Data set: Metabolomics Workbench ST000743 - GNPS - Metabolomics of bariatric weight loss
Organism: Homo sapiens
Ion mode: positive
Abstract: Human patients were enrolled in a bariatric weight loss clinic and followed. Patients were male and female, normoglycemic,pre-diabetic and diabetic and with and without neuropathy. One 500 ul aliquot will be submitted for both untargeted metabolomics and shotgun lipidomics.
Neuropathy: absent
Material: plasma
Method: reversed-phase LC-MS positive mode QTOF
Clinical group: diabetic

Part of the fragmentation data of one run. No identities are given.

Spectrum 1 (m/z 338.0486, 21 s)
strong (>30%): 177.0429 179.0397
medium (5-30%): 71.0387 88.0646 105.0901 230.0465 232.0430 283.0515 285.0472 338.0496
weak (<5%): 90.0615 124.0390 141.0658 194.0706 196.0650

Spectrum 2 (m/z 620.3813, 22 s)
strong (>30%): 112.8959 114.8930 248.7802 268.8312 270.8290 292.8770 306.7364 322.7098 512.5574 603.3896
medium (5-30%): 89.0617 133.0865 177.1116 246.7805 304.7405 320.7189 464.6729 470.5758

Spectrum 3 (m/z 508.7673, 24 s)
strong (>30%): 112.8961 114.8926 270.8262 312.8447 508.7697
medium (5-30%): 136.9390 234.9152 236.9137 268.8298 276.9024 292.8710 294.8732 310.8479 344.7574 351.0931 410.7858 410.8110 426.7629

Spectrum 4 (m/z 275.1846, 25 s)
strong (>30%): 171.1008 257.1731
medium (5-30%): 97.1020 125.0960 275.1866
weak (<5%): 55.0569 83.0860 221.1532

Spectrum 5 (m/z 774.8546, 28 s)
strong (>30%): 316.9188 496.8981 578.9007 594.8774 774.8613
medium (5-30%): 218.9409 234.9150 300.9452 332.9000 398.9182 480.9206 579.2334 594.8512 610.8444 676.8834 701.1292 714.7463 725.9227

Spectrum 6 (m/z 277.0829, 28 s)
strong (>30%): 112.8959 277.0836
weak (<5%): 96.9267 136.9411 157.0479 228.1281 242.1839 259.1767

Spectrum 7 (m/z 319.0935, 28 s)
strong (>30%): 136.9403 138.9389 220.9414 236.9167
medium (5-30%): 94.9316 160.9040 176.8757 176.9325 218.9441 234.9150 274.9093
weak (<5%): 112.8954 220.8976 258.9804

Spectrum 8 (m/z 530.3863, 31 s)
strong (>30%): 530.3901
medium (5-30%): 513.3646
weak (<5%): 59.0530 89.0618 101.0996 103.0777 133.0874 145.1227 147.1035 159.1403 177.1133 189.1498 191.1317 454.1811 455.3372 495.2720 513.2883 521.8602

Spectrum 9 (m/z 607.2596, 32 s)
strong (>30%): 607.2589
medium (5-30%): 309.1219
weak (<5%): 277.1313 321.1210 333.1000 360.9548 425.1394 426.1458 427.1380 509.2772 547.2000 547.2784 558.3038 571.2230 572.3857 605.3321 605.4194

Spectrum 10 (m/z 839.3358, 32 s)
strong (>30%): 425.1357 453.1664
medium (5-30%): 839.3387

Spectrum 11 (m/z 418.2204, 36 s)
strong (>30%): 401.2149 418.2246
medium (5-30%): 119.0858 120.0883 121.0931 229.1431
weak (<5%): 201.1130

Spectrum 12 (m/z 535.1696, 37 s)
strong (>30%): 453.1675
medium (5-30%): 535.1649
weak (<5%): 437.1923
